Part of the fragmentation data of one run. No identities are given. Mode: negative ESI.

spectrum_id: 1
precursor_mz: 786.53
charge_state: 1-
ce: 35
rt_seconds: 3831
mass_to_charge: [279.31, 280.27, 281.38, 283.37, 415.26, 417.37, 418.37, 419.31, 420.33, 435.44, 437.34, 438.32, 699.44, 700.51]
h: [3, 2, 5, 7, 3, 6, 4, 14, 7, 3, 4, 2, 100, 70]

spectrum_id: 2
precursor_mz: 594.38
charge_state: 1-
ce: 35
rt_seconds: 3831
mass_to_charge: [534.40, 548.27]
h: [100, 4]

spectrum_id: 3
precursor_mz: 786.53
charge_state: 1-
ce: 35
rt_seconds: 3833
mass_to_charge: [279.34, 281.34, 283.41, 415.30, 417.26, 418.23, 419.28, 420.37, 437.26, 699.43, 700.41, 751.44]
h: [3, 3, 9, 5, 11, 4, 13, 6, 7, 100, 91, 2]

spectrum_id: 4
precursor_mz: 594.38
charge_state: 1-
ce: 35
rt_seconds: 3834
mass_to_charge: [534.41, 548.47]
h: [100, 3]

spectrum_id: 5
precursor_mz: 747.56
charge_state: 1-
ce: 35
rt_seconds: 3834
mass_to_charge: [687.92, 688.75, 689.62]
h: [7, 16, 100]

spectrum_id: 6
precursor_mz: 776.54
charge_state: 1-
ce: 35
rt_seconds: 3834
mass_to_charge: [677.89, 689.48, 716.53]
h: [2, 4, 100]

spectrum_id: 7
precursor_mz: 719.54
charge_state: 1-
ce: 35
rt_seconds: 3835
mass_to_charge: [659.61]
h: [100]

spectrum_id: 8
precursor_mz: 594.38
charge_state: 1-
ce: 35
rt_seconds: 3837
mass_to_charge: [534.34, 548.36]
h: [100, 4]

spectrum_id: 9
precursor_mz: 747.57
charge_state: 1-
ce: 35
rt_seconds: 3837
mass_to_charge: [687.53, 688.79, 689.66]
h: [3, 17, 100]

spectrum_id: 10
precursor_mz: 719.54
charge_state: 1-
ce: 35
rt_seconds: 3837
mass_to_charge: [659.62]
h: [100]

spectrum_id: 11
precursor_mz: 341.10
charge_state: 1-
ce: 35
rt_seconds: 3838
mass_to_charge: [282.19, 297.17, 308.37, 309.08, 323.33, 326.07, 327.20]
h: [28, 67, 2, 8, 7, 100, 2]

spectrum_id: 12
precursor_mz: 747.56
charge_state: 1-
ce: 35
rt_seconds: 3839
mass_to_charge: [687.60]
h: [100]

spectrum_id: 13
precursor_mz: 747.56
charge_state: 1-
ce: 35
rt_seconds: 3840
mass_to_charge: [662.72, 687.51, 688.97, 689.62]
h: [2, 2, 17, 100]

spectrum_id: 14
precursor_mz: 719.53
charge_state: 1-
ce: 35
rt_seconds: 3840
mass_to_charge: [659.65]
h: [100]

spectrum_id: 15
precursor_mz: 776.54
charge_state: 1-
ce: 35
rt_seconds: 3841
mass_to_charge: [600.48, 689.38, 716.01, 716.63]
h: [2, 2, 11, 100]

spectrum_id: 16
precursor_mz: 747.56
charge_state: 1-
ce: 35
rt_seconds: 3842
mass_to_charge: [687.57]
h: [100]

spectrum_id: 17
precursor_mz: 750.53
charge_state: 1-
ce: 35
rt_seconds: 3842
mass_to_charge: [689.02, 689.80, 690.52]
h: [2, 38, 100]

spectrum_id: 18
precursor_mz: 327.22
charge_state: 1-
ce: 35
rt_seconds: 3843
mass_to_charge: [137.04, 171.10, 185.15, 201.13, 209.14, 211.21, 213.10, 229.26, 265.11, 273.20, 283.19, 291.24, 307.23, 309.24]
h: [4, 95, 3, 40, 4, 2, 13, 6, 3, 17, 3, 49, 3, 100]

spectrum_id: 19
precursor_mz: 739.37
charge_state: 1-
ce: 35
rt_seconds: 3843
mass_to_charge: [609.72, 625.58, 642.65, 643.69, 670.97, 679.46, 687.69, 688.66, 689.57, 693.13, 719.00, 721.63]
h: [6, 3, 3, 4, 2, 7, 82, 100, 27, 8, 5, 4]

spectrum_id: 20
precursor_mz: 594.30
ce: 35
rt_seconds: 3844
mass_to_charge: [534.34, 548.26]
h: [100, 7]

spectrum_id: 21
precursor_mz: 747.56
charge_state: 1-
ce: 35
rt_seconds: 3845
mass_to_charge: [687.60]
h: [100]

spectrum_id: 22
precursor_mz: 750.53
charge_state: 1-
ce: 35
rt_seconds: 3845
mass_to_charge: [689.82, 690.55]
h: [54, 100]

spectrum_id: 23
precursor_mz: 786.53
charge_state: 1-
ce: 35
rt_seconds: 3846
mass_to_charge: [279.32, 283.37, 415.32, 417.31, 419.25, 437.35, 699.51]
h: [4, 5, 5, 5, 11, 4, 100]

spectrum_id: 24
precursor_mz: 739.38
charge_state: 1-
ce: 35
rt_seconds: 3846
mass_to_charge: [447.37, 607.47, 623.14, 658.62, 661.77, 687.67, 688.78, 689.80, 692.78, 693.44, 695.00, 703.10, 720.64, 721.94]
h: [8, 6, 7, 7, 15, 100, 74, 60, 14, 12, 8, 5, 7, 5]

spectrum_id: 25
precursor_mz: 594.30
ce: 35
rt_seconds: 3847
mass_to_charge: [534.36, 548.28]
h: [100, 7]

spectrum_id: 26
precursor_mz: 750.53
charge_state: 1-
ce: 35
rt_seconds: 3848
mass_to_charge: [689.74, 690.49]
h: [36, 100]

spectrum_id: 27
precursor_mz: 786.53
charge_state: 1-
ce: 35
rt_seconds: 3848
mass_to_charge: [279.37, 281.23, 283.37, 415.30, 417.32, 419.35, 437.34, 699.41]
h: [2, 3, 6, 4, 8, 16, 4, 100]

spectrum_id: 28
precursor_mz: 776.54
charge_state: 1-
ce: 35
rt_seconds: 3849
mass_to_charge: [296.48, 688.70, 699.86, 716.53]
h: [3, 3, 2, 100]

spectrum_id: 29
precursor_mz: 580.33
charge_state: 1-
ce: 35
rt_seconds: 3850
mass_to_charge: [520.35]
h: [100]

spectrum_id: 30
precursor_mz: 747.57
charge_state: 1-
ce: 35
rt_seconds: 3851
mass_to_charge: [687.60, 688.59]
h: [10, 100]

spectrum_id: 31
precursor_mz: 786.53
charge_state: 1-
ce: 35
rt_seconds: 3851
mass_to_charge: [281.45, 283.38, 415.28, 417.29, 419.28, 437.45, 699.38]
h: [3, 6, 4, 7, 12, 3, 100]

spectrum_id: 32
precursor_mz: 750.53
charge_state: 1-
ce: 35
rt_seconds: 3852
mass_to_charge: [690.47, 691.49]
h: [38, 100]

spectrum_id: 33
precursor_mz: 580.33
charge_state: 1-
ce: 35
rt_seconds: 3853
mass_to_charge: [520.32]
h: [100]

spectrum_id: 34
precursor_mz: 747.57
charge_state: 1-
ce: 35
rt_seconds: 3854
mass_to_charge: [687.57, 688.58]
h: [17, 100]

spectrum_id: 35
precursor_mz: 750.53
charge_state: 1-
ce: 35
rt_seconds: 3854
mass_to_charge: [690.57, 691.50]
h: [43, 100]

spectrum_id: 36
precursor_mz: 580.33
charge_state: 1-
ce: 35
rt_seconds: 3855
mass_to_charge: [520.35]
h: [100]

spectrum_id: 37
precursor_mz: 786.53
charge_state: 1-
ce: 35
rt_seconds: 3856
mass_to_charge: [281.38, 283.29, 415.26, 416.59, 417.32, 418.24, 419.32, 420.33, 437.26, 699.42, 700.43]
h: [2, 7, 3, 3, 5, 3, 19, 5, 3, 100, 75]

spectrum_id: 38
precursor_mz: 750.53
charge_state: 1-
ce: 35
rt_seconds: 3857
mass_to_charge: [689.82, 690.62, 691.57]
h: [2, 33, 100]

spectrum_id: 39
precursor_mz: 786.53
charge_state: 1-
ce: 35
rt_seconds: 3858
mass_to_charge: [279.35, 281.34, 282.42, 283.36, 284.37, 415.23, 416.12, 417.20, 418.34, 419.32, 420.42, 437.44, 699.46, 700.48]
h: [2, 5, 3, 6, 2, 5, 2, 9, 2, 14, 5, 4, 100, 88]

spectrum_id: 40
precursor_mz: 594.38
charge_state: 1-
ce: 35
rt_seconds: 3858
mass_to_charge: [534.40]
h: [100]

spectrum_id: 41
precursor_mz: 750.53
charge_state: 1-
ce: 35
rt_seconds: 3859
mass_to_charge: [403.04, 604.95, 691.38, 692.54]
h: [2, 2, 17, 100]

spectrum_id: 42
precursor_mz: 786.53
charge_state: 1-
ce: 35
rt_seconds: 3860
mass_to_charge: [279.27, 281.31, 283.34, 284.33, 415.17, 417.25, 419.22, 420.27, 437.36, 699.46, 700.52]
h: [2, 4, 7, 3, 3, 11, 20, 6, 5, 100, 98]

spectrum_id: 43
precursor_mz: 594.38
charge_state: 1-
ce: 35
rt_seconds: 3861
mass_to_charge: [534.39, 548.20]
h: [100, 2]

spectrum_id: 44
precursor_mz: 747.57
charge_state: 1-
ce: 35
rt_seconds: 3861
mass_to_charge: [688.78, 689.71]
h: [23, 100]

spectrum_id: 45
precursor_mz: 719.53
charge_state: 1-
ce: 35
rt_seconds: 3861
mass_to_charge: [659.54, 660.71]
h: [100, 5]

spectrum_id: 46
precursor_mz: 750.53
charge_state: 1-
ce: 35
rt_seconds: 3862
mass_to_charge: [690.51, 691.62, 692.58, 716.40, 731.71]
h: [8, 34, 100, 3, 4]

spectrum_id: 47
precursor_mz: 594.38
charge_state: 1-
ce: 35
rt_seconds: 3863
mass_to_charge: [534.35]
h: [100]

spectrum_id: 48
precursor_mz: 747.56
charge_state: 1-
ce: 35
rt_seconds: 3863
mass_to_charge: [687.56, 688.79, 689.67]
h: [3, 17, 100]

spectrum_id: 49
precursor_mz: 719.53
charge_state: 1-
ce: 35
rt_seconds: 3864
mass_to_charge: [659.51]
h: [100]

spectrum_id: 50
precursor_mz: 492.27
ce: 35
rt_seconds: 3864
mass_to_charge: [195.09, 277.31, 295.28, 454.20, 455.47, 456.21, 457.28]
h: [2, 6, 100, 14, 3, 30, 3]

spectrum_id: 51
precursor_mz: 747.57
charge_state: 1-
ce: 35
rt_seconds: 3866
mass_to_charge: [687.64]
h: [100]

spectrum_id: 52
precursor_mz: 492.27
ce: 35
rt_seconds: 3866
mass_to_charge: [195.11, 277.32, 295.26, 454.18, 456.12, 457.32]
h: [2, 6, 100, 11, 25, 2]

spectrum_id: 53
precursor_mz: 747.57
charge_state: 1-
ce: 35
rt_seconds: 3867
mass_to_charge: [687.53, 688.86, 689.64]
h: [3, 28, 100]

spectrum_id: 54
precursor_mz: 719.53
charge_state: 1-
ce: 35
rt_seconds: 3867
mass_to_charge: [659.56]
h: [100]

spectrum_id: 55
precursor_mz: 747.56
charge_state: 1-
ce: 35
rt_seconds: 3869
mass_to_charge: [687.57]
h: [100]

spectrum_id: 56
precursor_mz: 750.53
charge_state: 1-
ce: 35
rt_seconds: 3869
mass_to_charge: [689.84, 690.50]
h: [47, 100]

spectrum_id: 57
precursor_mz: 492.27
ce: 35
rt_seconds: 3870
mass_to_charge: [195.21, 195.98, 277.35, 295.25, 454.22, 455.51, 456.18, 457.22]
h: [3, 2, 5, 100, 10, 2, 20, 2]

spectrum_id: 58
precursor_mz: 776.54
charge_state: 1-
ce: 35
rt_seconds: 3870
mass_to_charge: [688.91, 716.44]
h: [4, 100]

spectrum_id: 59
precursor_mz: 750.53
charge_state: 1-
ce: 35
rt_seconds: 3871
mass_to_charge: [690.18, 691.50, 692.45]
h: [4, 26, 100]

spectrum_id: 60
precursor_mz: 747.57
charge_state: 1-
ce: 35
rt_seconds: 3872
mass_to_charge: [687.58]
h: [100]

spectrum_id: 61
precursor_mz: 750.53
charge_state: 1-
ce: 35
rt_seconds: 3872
mass_to_charge: [227.33, 689.77, 690.51]
h: [2, 50, 100]

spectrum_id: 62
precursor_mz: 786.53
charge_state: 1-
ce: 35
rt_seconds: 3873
mass_to_charge: [279.17, 281.28, 283.23, 415.21, 417.21, 419.39, 435.43, 437.31, 699.37]
h: [3, 2, 6, 3, 8, 13, 2, 3, 100]

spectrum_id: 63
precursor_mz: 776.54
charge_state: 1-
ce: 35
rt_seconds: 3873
mass_to_charge: [281.27, 688.73, 716.47]
h: [5, 4, 100]

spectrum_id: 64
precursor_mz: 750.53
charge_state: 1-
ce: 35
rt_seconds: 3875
mass_to_charge: [689.79, 690.51]
h: [37, 100]

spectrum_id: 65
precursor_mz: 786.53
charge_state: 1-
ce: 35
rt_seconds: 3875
mass_to_charge: [279.31, 281.35, 283.29, 415.30, 417.13, 419.39, 435.42, 437.32, 699.44]
h: [3, 3, 6, 4, 6, 15, 2, 4, 100]

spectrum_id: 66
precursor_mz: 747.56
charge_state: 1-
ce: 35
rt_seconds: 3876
mass_to_charge: [687.76, 688.65]
h: [18, 100]

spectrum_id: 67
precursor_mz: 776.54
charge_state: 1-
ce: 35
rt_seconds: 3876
mass_to_charge: [716.47]
h: [100]

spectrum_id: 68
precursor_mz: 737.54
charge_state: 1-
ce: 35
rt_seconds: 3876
mass_to_charge: [687.69, 691.28, 719.54]
h: [100, 19, 5]

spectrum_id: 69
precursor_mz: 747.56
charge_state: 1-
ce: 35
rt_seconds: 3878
mass_to_charge: [687.81, 688.62]
h: [31, 100]

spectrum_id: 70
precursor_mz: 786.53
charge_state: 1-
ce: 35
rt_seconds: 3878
mass_to_charge: [281.25, 283.35, 415.31, 417.24, 419.36, 437.38, 699.52]
h: [4, 5, 3, 5, 14, 3, 100]

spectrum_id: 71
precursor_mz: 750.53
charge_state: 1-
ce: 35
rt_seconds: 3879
mass_to_charge: [690.93, 691.56]
h: [41, 100]

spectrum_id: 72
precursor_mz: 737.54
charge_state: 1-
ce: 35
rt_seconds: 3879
mass_to_charge: [687.62, 691.23, 719.32]
h: [100, 14, 5]

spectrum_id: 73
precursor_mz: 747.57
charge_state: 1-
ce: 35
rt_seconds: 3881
mass_to_charge: [687.58, 688.63]
h: [27, 100]

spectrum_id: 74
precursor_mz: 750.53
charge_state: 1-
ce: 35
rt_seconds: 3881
mass_to_charge: [690.55, 691.56]
h: [44, 100]

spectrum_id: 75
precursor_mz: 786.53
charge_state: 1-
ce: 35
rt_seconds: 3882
mass_to_charge: [279.26, 281.43, 283.30, 415.24, 417.26, 418.24, 419.32, 420.36, 437.36, 699.48, 700.43]
h: [2, 3, 8, 3, 7, 3, 16, 4, 4, 100, 64]

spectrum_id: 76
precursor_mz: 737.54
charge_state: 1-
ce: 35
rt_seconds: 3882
mass_to_charge: [687.64, 691.39, 718.29]
h: [100, 5, 2]

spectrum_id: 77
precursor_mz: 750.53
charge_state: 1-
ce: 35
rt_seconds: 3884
mass_to_charge: [690.45, 691.48, 692.49]
h: [39, 100, 2]

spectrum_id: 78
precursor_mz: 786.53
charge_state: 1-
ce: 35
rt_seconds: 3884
mass_to_charge: [279.28, 281.06, 283.40, 284.42, 415.31, 417.26, 418.48, 419.28, 420.30, 435.31, 437.32, 699.41, 700.43]
h: [2, 2, 4, 3, 4, 5, 3, 10, 5, 2, 3, 100, 63]

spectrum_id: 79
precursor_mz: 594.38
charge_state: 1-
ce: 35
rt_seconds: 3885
mass_to_charge: [534.34, 548.32]
h: [100, 4]

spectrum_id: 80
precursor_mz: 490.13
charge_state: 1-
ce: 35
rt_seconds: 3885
mass_to_charge: [275.30, 293.35, 452.20, 454.28]
h: [2, 10, 3, 100]

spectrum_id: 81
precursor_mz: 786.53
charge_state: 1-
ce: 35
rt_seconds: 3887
mass_to_charge: [279.30, 281.43, 283.39, 415.30, 417.28, 419.30, 420.32, 437.33, 699.43, 700.43]
h: [3, 2, 5, 3, 4, 11, 4, 4, 100, 60]

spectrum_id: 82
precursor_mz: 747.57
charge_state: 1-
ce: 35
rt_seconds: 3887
mass_to_charge: [688.83, 689.62]
h: [27, 100]

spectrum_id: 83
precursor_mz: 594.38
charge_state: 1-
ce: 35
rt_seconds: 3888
mass_to_charge: [534.42, 548.30]
h: [100, 4]

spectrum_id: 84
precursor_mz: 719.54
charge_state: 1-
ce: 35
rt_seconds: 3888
mass_to_charge: [659.51]
h: [100]

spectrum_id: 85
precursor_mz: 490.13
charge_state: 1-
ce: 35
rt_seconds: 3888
mass_to_charge: [235.20, 275.20, 293.34, 452.21, 454.20]
h: [2, 3, 12, 2, 100]

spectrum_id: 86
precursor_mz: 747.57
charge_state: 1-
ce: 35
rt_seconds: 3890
mass_to_charge: [687.86, 688.80, 689.70]
h: [5, 35, 100]

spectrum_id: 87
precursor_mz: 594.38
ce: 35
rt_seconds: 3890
mass_to_charge: [534.34, 548.16]
h: [100, 4]

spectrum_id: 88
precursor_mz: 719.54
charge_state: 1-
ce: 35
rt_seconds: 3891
mass_to_charge: [659.63]
h: [100]

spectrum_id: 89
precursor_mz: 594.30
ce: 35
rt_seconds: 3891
mass_to_charge: [534.42, 548.30]
h: [100, 5]

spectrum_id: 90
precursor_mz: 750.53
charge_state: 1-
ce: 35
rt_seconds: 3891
mass_to_charge: [257.15, 305.42, 484.06, 690.74, 691.70, 692.54, 733.89]
h: [2, 2, 3, 11, 40, 100, 2]

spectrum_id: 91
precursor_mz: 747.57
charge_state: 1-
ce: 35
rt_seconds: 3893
mass_to_charge: [687.62]
h: [100]

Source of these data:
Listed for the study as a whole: food metagenome, blank sample
MS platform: LTQ-FT (Thermo Fisher Scientific)
Sample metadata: food: Bread; organism: food metagenome
Study: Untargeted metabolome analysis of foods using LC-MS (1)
